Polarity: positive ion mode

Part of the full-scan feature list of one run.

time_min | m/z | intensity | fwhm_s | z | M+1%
18.76 | 185.979 | 1.0e1 | 4 | - | -
18.77 | 116.943 | 8.1e0 | 5 | - | -
18.78 | 145.936 | 5.2e1 | 4 | - | -
18.79 | 193.924 | 7.1e0 | 4 | - | -
18.80 | 217.858 | 9.1e0 | 5 | - | -
18.80 | 154.965 | 9.1e0 | 4 | - | -
18.81 | 149.946 | 8.1e0 | 4 | - | -
18.82 | 128.951 | 4.3e1 | 46 | - | -
18.82 | 453.783 | 1.3e1 | 3 | - | -
18.84 | 145.929 | 3.8e1 | 9 | - | -
18.84 | 107.949 | 2.6e1 | 6 | - | -
18.84 | 114.969 | 1.3e1 | 8 | - | -
18.85 | 144.966 | 1.3e1 | 3 | - | -
18.86 | 146.939 | 3.1e1 | 10 | - | -
18.86 | 262.859 | 1.5e1 | 8 | - | -
18.86 | 111.973 | 1.1e1 | 4 | - | -
18.86 | 115.970 | 9.1e0 | 4 | - | -
18.87 | 139.963 | 4.1e1 | 8 | - | -
18.87 | 143.960 | 3.2e1 | 3 | - | -
18.88 | 135.947 | 4.4e1 | 20 | - | -
18.89 | 155.006 | 1.7e1 | 4 | - | -
18.90 | 142.966 | 2.2e1 | 4 | - | -
18.91 | 140.995 | 8.1e0 | 4 | - | -
18.92 | 241.883 | 1.6e1 | 5 | - | -
18.93 | 101.963 | 1.0e1 | 4 | - | -
18.93 | 259.895 | 9.1e0 | 6 | - | -
18.94 | 145.931 | 4.5e1 | 14 | - | -
18.95 | 100.935 | 2.4e1 | 21 | - | -
18.95 | 408.779 | 1.3e1 | 6 | - | -
18.98 | 142.963 | 2.5e1 | 5 | - | -
18.98 | 258.888 | 2.0e1 | 8 | - | -
18.98 | 155.005 | 2.1e1 | 5 | - | -
19.00 | 159.969 | 2.2e1 | 6 | - | -
19.01 | 130.968 | 2.9e1 | 18 | - | -
19.01 | 246.871 | 1.3e1 | 4 | - | -
19.02 | 193.920 | 6.3e0 | 3 | - | -
19.03 | 102.092 | 1.9e1 | 17 | - | -
19.03 | 163.941 | 2.7e1 | 8 | - | -
19.04 | 146.941 | 2.6e1 | 3 | - | -
19.04 | 160.992 | 9.1e0 | 4 | - | -
19.06 | 128.948 | 3.6e1 | 5 | - | -
19.06 | 186.954 | 2.1e1 | 6 | - | -
19.06 | 155.001 | 1.9e1 | 4 | - | -
19.06 | 408.789 | 1.5e1 | 4 | - | -
19.09 | 146.938 | 2.4e1 | 9 | - | -
19.09 | 144.957 | 9.1e0 | 2 | - | -
19.10 | 149.950 | 8.1e0 | 5 | - | -
19.11 | 262.854 | 1.3e1 | 5 | - | -
19.17 | 102.089 | 1.9e1 | 6 | - | -
19.17 | 100.930 | 1.4e1 | 4 | - | -
19.18 | 107.950 | 2.1e1 | 6 | - | -
19.18 | 453.794 | 1.2e1 | 4 | - | -
19.20 | 159.970 | 1.3e1 | 6 | - | -
19.20 | 114.969 | 1.0e1 | 5 | - | -
19.22 | 159.964 | 1.6e1 | 7 | - | -
19.23 | 112.959 | 9.1e0 | 2 | - | -
19.24 | 512.820 | 1.0e1 | 6 | - | -
19.24 | 114.977 | 9.1e0 | 3 | - | -
19.24 | 281.057 | 7.1e0 | 4 | - | -
19.25 | 163.941 | 2.1e1 | 13 | - | -
19.25 | 142.959 | 2.1e1 | 6 | - | -
19.25 | 111.970 | 8.1e0 | 4 | - | -
19.27 | 100.935 | 2.1e1 | 13 | - | -
19.30 | 133.950 | 8.1e0 | 3 | - | -
19.30 | 115.959 | 6.3e0 | 3 | - | -
19.31 | 185.978 | 7.4e0 | 9 | - | -
19.32 | 258.882 | 2.0e1 | 2 | - | -
19.32 | 453.786 | 1.1e1 | 3 | - | -
19.32 | 235.867 | 7.5e0 | 4 | - | -
19.33 | 158.960 | 4.2e1 | 4 | - | -
19.33 | 101.968 | 9.1e0 | 5 | - | -
19.35 | 408.785 | 1.2e1 | 4 | - | -
19.36 | 146.934 | 2.1e1 | 4 | - | -
19.37 | 145.931 | 5.3e1 | 22 | - | -
19.38 | 241.884 | 9.1e0 | 8 | - | -
19.40 | 408.776 | 1.2e1 | 4 | - | -
19.41 | 118.945 | 5.2e1 | 4 | - | -
19.41 | 195.909 | 8.1e0 | 4 | - | -
19.44 | 235.874 | 1.0e1 | 3 | - | -
